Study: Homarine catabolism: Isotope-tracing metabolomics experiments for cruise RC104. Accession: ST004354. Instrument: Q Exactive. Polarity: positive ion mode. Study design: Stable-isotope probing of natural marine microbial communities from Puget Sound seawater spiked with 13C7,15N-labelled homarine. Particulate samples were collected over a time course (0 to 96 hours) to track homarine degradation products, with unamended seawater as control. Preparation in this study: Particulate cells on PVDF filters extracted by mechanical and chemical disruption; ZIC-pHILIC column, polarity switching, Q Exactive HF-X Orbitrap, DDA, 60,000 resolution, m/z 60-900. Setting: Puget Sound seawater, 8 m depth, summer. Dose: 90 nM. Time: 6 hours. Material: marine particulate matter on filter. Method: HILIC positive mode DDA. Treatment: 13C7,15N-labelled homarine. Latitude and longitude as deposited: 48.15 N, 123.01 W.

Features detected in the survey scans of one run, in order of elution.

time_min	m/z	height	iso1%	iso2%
6.28	167.106	6.3e3	-	-
6.31	261.121	1.9e4	-	-
6.31	66.035	1.7e4	-	-
6.31	215.089	1.5e4	-	-
6.31	212.149	1.1e4	-	-
6.31	126.077	1.1e4	-	-
6.31	168.123	1.0e4	-	-
6.31	101.079	7.1e3	-	-
6.31	138.969	7.0e3	-	-
6.33	189.073	1.5e4	-	-
6.33	136.021	9.4e3	-	-
6.33	83.075	8.0e3	-	-
6.35	102.067	3.2e4	-	-
6.35	256.263	1.6e4	-	-
6.35	240.145	1.6e4	-	-
6.35	420.331	1.2e4	-	-
6.35	400.244	9.1e3	-	-
6.35	232.937	8.3e3	-	-
6.35	304.248	8.2e3	-	-
6.35	227.154	7.4e3	-	-
6.35	140.107	6.7e3	-	-
6.35	123.093	6.1e3	-	-
6.38	319.054	3.1e4	-	-
6.38	216.096	8.7e3	-	-
6.38	274.122	8.3e3	-	-
6.38	610.184	6.9e3	-	-
6.40	215.089	1.1e4	-	-
6.40	165.062	1.1e4	-	-
6.40	202.180	1.1e4	-	-
6.40	109.101	8.6e3	-	-
6.40	240.232	8.0e3	-	-
6.40	136.076	7.6e3	-	-
6.42	398.374	1.4e4	-	-
6.42	220.118	1.1e4	-	-
6.42	103.956	8.8e3	-	-
6.42	178.061	8.7e3	-	-
6.42	122.071	8.3e3	-	-
6.42	180.102	7.9e3	-	-
6.42	266.159	7.8e3	-	-
6.42	181.039	7.5e3	-	-
6.42	125.082	7.0e3	-	-
6.44	158.117	2.5e4	-	-
6.44	121.089	8.0e3	-	-
6.44	140.082	6.9e3	-	-
6.47	330.263	8.4e3	-	-
6.47	213.094	7.4e3	-	-
6.49	179.064	7.5e3	-	-
6.49	151.072	7.1e3	-	-
6.49	121.040	6.3e3	-	-
6.52	84.058	3.4e4	-	-
6.52	232.963	6.2e3	-	-
6.54	117.102	8.9e3	-	-
6.56	204.123	7.0e3	-	-
6.56	242.158	7.0e3	-	-
6.59	310.914	6.3e3	-	-
6.61	199.108	2.3e4	-	-
6.61	316.284	7.2e3	-	-
6.61	144.081	7.1e3	-	-
6.61	103.051	6.7e3	-	-
6.64	84.058	3.8e4	-	-
6.64	304.284	6.5e3	-	-
6.66	187.111	8.5e3	-	-
6.66	127.050	8.1e3	-	-
6.66	254.160	7.9e3	-	-
6.66	228.123	7.2e3	-	-
6.66	216.066	6.9e3	-	-
6.69	225.937	2.5e4	-	-
6.69	268.154	6.6e3	-	-
6.71	140.959	5.7e4	-	-
6.71	103.055	1.7e4	-	-
6.71	249.013	9.6e3	-	-
6.71	241.911	9.5e3	-	-
6.71	121.078	8.3e3	-	-
6.71	115.087	8.2e3	-	-
6.73	173.130	6.8e3	-	-
6.73	129.066	6.7e3	-	-
6.76	181.986	1.4e4	-	-
6.76	237.087	1.3e4	-	-
6.76	210.050	1.2e4	-	-
6.76	172.133	9.1e3	-	-
6.76	216.095	7.5e3	-	-
6.76	173.092	6.1e3	-	-
6.78	142.086	5.1e4	10	-
6.78	258.929	1.3e4	-	-
6.78	167.083	1.2e4	-	-
6.78	352.047	9.2e3	-	-
6.78	103.039	8.4e3	-	-
6.78	149.060	6.3e3	-	-
6.81	150.107	4.9e4	-	-
6.81	164.035	1.7e4	-	-
6.81	181.072	1.3e4	-	-
6.81	149.103	1.2e4	-	-
6.81	156.933	8.1e3	-	-
6.81	127.125	7.2e3	-	-
6.81	170.081	6.7e3	-	-
6.81	295.165	6.5e3	-	-
6.83	188.092	4.3e4	-	-
6.83	128.131	3.1e4	-	-
6.83	180.952	1.2e4	-	-
6.83	367.331	7.1e3	-	-
6.83	192.102	6.3e3	-	-
6.83	204.123	6.1e3	-	-
6.85	195.123	9.3e3	-	-
6.85	143.081	6.6e3	-	-
6.85	89.060	6.3e3	-	-
6.88	149.110	9.1e3	-	-
6.88	187.058	6.4e3	-	-
6.90	155.081	4.0e4	-	-
6.90	182.102	3.6e4	-	-
6.92	210.133	3.0e4	-	-
6.92	162.076	2.7e4	-	-
6.92	165.076	2.4e4	-	-
6.92	215.089	1.0e4	-	-
6.92	186.112	8.3e3	-	-
6.97	208.083	6.8e3	-	-
6.97	138.043	6.2e3	-	-
7.00	195.123	1.1e4	-	-
7.02	182.104	5.2e4	-	-
7.02	230.059	7.0e3	-	-
7.05	159.028	1.8e4	-	-
7.05	151.073	1.5e4	-	-
7.05	187.094	1.2e4	-	-
7.05	198.112	7.1e3	-	-
7.05	199.169	6.4e3	-	-
7.07	225.207	4.6e4	-	-
7.07	150.077	9.2e3	-	-
7.07	128.143	7.6e3	-	-
7.07	126.053	6.9e3	-	-
7.07	217.107	6.3e3	-	-
7.09	147.088	2.4e4	-	-
7.09	165.068	2.0e4	-	-
7.09	228.098	1.6e4	-	-
7.09	169.083	1.5e4	-	-
7.09	186.965	1.0e4	-	-
7.09	213.094	9.6e3	-	-
7.09	186.185	6.4e3	-	-
7.12	368.171	8.6e3	-	-
7.12	245.149	8.6e3	-	-
7.14	126.103	1.8e4	-	-
7.14	169.070	1.4e4	-	-
7.14	125.060	8.3e3	-	-
7.17	128.070	3.2e4	-	-
7.17	112.087	1.8e4	-	-
7.17	87.056	1.1e4	-	-
7.17	195.123	1.0e4	-	-
7.17	205.155	8.0e3	-	-
7.19	215.089	1.0e4	-	-
7.19	192.145	6.7e3	-	-
7.19	158.087	6.5e3	-	-
7.21	162.112	1.9e4	-	-
7.21	181.061	7.8e3	-	-
7.24	109.076	2.2e4	-	-
7.24	120.102	9.1e3	-	-
7.24	216.095	8.7e3	-	-
7.26	168.149	4.4e4	-	-
7.26	196.108	2.5e4	-	-
7.26	147.959	1.9e4	-	-
7.29	111.067	7.4e3	-	-
7.29	361.160	6.7e3	-	-
7.31	85.051	2.8e4	-	-
7.31	340.155	2.7e4	20	-
7.31	229.121	2.6e4	-	-
7.31	168.069	7.3e3	-	-
7.31	127.444	7.0e3	-	-
7.31	187.126	6.4e3	-	-
7.34	338.160	2.4e4	-	-
7.34	160.901	1.0e4	-	-
7.34	111.039	9.9e3	-	-
7.34	226.107	9.6e3	-	-
7.34	84.081	8.4e3	-	-
7.34	341.036	8.0e3	-	-
7.34	113.100	7.2e3	-	-
7.34	181.163	6.6e3	-	-
7.36	162.112	2.9e4	-	-
7.36	114.105	1.6e4	-	-
7.36	195.122	9.7e3	-	-
7.36	310.129	9.6e3	-	-
7.36	148.097	8.2e3	-	-
7.36	126.703	7.1e3	-	-
7.36	223.036	7.0e3	-	-
7.36	108.068	6.8e3	-	-
7.36	154.134	6.7e3	-	-
7.38	133.105	3.2e4	-	-
7.38	88.113	1.4e4	-	-
7.38	188.027	1.2e4	-	-
7.38	340.041	7.8e3	-	-
7.38	112.100	7.8e3	-	-
7.41	206.046	1.2e4	-	-
7.41	170.117	7.4e3	-	-
7.41	185.077	6.1e3	-	-
7.43	213.094	1.2e4	-	-
7.43	133.097	7.1e3	-	-
7.43	253.923	6.4e3	-	-
7.46	139.050	3.1e4	-	-
7.46	180.109	2.0e4	-	-
7.46	150.112	1.9e4	-	-
7.46	185.092	1.6e4	-	-
7.46	195.122	1.4e4	-	-
7.46	125.071	1.3e4	-	-
7.46	121.040	1.1e4	-	-
7.46	77.080	1.0e4	-	-
7.46	117.114	9.1e3	-	-
7.46	244.190	8.0e3	-	-
7.46	188.128	7.8e3	-	-
7.46	171.076	7.3e3	-	-
7.46	229.191	7.1e3	-	-
7.46	128.080	7.1e3	-	-
7.46	114.066	6.8e3	-	-
7.50	162.112	3.1e4	-	-
7.50	181.061	9.7e3	-	-
7.50	146.925	8.3e3	-	-
7.53	215.088	8.7e3	-	-
7.55	176.086	4.2e4	-	-
7.55	175.083	1.4e4	-	-
7.55	233.915	1.1e4	-	-
7.55	166.975	9.7e3	-	-
7.55	158.096	8.2e3	-	-
7.55	88.089	6.4e3	-	-
7.57	168.065	4.0e4	-	-
7.57	268.893	8.1e3	-	-
7.57	213.931	7.7e3	-	-
7.57	134.118	7.0e3	-	-
7.59	160.097	4.4e4	-	-
7.59	119.083	2.9e4	-	-
7.59	131.082	8.2e3	-	-
7.59	175.089	7.5e3	-	-
7.59	140.107	7.3e3	-	-
7.59	143.081	6.2e3	-	-
7.62	212.033	1.6e4	-	-
7.62	228.123	7.4e3	-	-
7.62	245.095	6.6e3	-	-
7.62	134.032	6.3e3	-	-
7.64	176.066	9.3e3	-	-
7.64	132.056	6.9e3	-	-
7.66	182.190	6.5e3	-	-
7.69	189.123	1.9e4	-	-
7.69	234.056	7.6e3	-	-
7.69	115.087	6.7e3	-	-
7.69	271.996	6.6e3	-	-
7.69	80.948	6.5e3	-	-
7.69	132.066	6.4e3	-	-
7.71	98.080	7.8e3	-	-
7.71	162.907	7.3e3	-	-
7.71	290.034	6.9e3	-	-
7.73	148.034	1.0e4	-	-
7.73	124.004	6.3e3	-	-
7.76	347.181	1.2e4	-	-
7.76	193.095	1.1e4	-	-
7.76	231.929	1.0e4	-	-
7.76	184.920	9.0e3	-	-
7.76	137.027	7.6e3	-	-
7.76	201.207	6.2e3	-	-
7.78	179.005	3.7e4	-	-
7.78	120.102	1.8e4	-	-
7.78	192.123	1.1e4	-	-
7.78	136.021	9.1e3	-	-
7.78	247.906	6.9e3	-	-
7.81	296.051	1.1e4	-	-
7.81	226.210	7.8e3	-	-
7.81	358.201	6.8e3	-	-
7.81	83.047	6.1e3	-	-
7.83	78.956	3.2e4	-	-
7.83	478.279	1.2e4	-	-
7.83	275.091	1.1e4	-	-
7.83	114.066	1.1e4	-	-
7.83	218.895	1.0e4	-	-
7.85	118.205	2.2e4	-	-
7.85	189.207	1.7e4	-	-
7.85	195.123	1.3e4	-	-
7.85	226.936	1.0e4	-	-
7.85	118.117	9.8e3	-	-
7.85	114.055	9.8e3	-	-
7.85	142.052	8.9e3	-	-
7.85	184.889	8.4e3	-	-
7.85	394.352	8.2e3	-	-
7.87	257.153	5.8e4	-	-
7.87	118.109	5.3e4	-	-
7.87	118.062	5.2e4	-	-
7.87	256.059	1.8e4	-	-
7.87	342.191	1.7e4	-	-
7.87	158.986	1.7e4	-	-
7.87	132.056	1.1e4	-	-
7.87	239.142	9.9e3	-	-
7.87	228.232	7.9e3	-	-
7.87	113.071	7.5e3	-	-
7.87	71.069	7.3e3	-	-
7.89	124.100	5.4e4	-	-
7.89	140.068	2.7e4	-	-
7.89	220.170	2.0e4	-	-
7.89	143.011	1.6e4	-	-
7.89	120.102	1.4e4	-	-
7.89	190.050	1.1e4	-	-
7.89	235.165	9.7e3	-	-
7.91	60.058	2.2e4	-	-
7.91	157.108	1.7e4	-	-
7.91	235.080	1.7e4	-	-
7.91	106.972	1.7e4	-	-
7.91	102.055	1.5e4	-	-
7.91	213.094	1.1e4	-	-
7.91	222.112	1.1e4	-	-
7.91	221.092	9.9e3	-	-
7.91	224.070	8.6e3	-	-
7.91	84.067	7.3e3	-	-
7.91	88.089	6.8e3	-	-
7.93	88.096	3.5e4	-	-
7.93	242.150	2.6e4	-	-
7.93	149.013	2.3e4	-	-
7.93	104.037	1.6e4	-	-
7.93	236.073	1.1e4	-	-
7.93	240.149	9.9e3	-	-
7.93	196.080	9.6e3	-	-
7.93	158.117	9.4e3	-	-
7.93	162.907	9.4e3	-	-
7.95	124.041	4.4e4	-	-
7.95	165.068	4.2e4	-	-
7.95	84.058	4.1e4	-	-
7.95	118.071	2.6e4	-	-
7.95	211.108	2.1e4	-	-
7.95	249.016	1.2e4	-	-
7.95	225.029	1.1e4	-	-
7.95	324.217	1.0e4	-	-
7.95	108.068	9.7e3	-	-
7.95	180.102	7.7e3	-	-
7.97	117.967	2.7e4	-	-
7.97	118.102	2.2e4	-	-
7.97	183.076	2.1e4	-	-
7.97	162.984	1.5e4	-	-
7.97	215.089	1.4e4	-	-
7.97	385.101	1.3e4	-	-
7.97	118.177	1.3e4	-	-
7.97	147.984	1.2e4	-	-
7.97	130.967	1.1e4	-	-
7.97	194.046	1.0e4	-	-
7.97	63.064	7.2e3	-	-
8.00	83.056	1.9e4	-	-
8.00	144.065	1.5e4	-	-
8.00	268.104	1.1e4	-	-
8.00	114.105	8.7e3	-	-
8.02	250.051	3.4e4	-	-
8.02	178.130	1.8e4	-	-
8.02	162.076	1.3e4	-	-
8.02	205.008	1.1e4	-	-
8.02	93.022	1.1e4	-	-
8.02	148.034	1.1e4	-	-
8.02	158.096	8.4e3	-	-
8.02	184.181	8.0e3	-	-
8.04	170.970	4.7e4	-	-
8.04	152.057	2.2e4	-	-
8.04	83.066	2.2e4	-	-
8.04	231.134	9.0e3	-	-
8.04	198.124	8.0e3	-	-
8.04	325.038	7.8e3	-	-
8.04	257.149	6.8e3	-	-
8.06	174.014	2.7e4	-	-
8.06	69.045	2.0e4	-	-
8.06	356.191	1.9e4	-	-
8.06	118.111	1.8e4	-	-
8.06	114.066	1.1e4	-	-
8.06	142.123	9.1e3	-	-
8.06	211.969	8.6e3	-	-
8.06	708.511	8.4e3	-	-
8.09	233.038	2.1e4	-	-
8.09	111.044	1.9e4	-	-
8.09	355.368	1.2e4	-	-
8.09	291.076	1.0e4	-	-
8.09	100.051	7.7e3	-	-
8.09	296.045	6.8e3	-	-
8.09	251.223	6.6e3	-	-
8.09	87.100	6.2e3	-	-
8.11	166.107	2.8e4	-	-
8.11	164.057	2.5e4	-	-
8.11	166.050	2.1e4	-	-
8.11	182.081	1.8e4	-	-
8.11	275.098	1.5e4	-	-
8.11	161.092	1.2e4	-	-
8.11	84.045	1.1e4	-	-
8.11	159.030	7.4e3	-	-
8.11	126.053	7.3e3	-	-
8.11	90.111	7.0e3	-	-
8.11	358.233	6.9e3	-	-
8.11	280.973	6.3e3	-	-
8.13	258.991	1.6e4	-	-
8.13	256.129	1.4e4	-	-
8.13	132.149	6.2e3	-	-
8.16	137.046	5.9e4	-	-
8.16	191.139	2.0e4	-	-
8.16	291.069	1.7e4	-	-
8.16	119.060	1.0e4	-	-
8.16	186.039	1.0e4	-	-
8.16	94.053	8.4e3	-	-
8.16	261.143	6.9e3	-	-
8.18	195.996	2.8e4	-	-
8.18	215.089	1.2e4	-	-
8.18	297.976	8.9e3	-	-
8.20	269.088	2.0e4	-	-
8.20	314.146	1.2e4	-	-
8.20	128.082	9.6e3	-	-
8.20	317.134	6.1e3	-	-
8.23	258.145	1.2e4	-	-
8.23	161.128	7.2e3	-	-
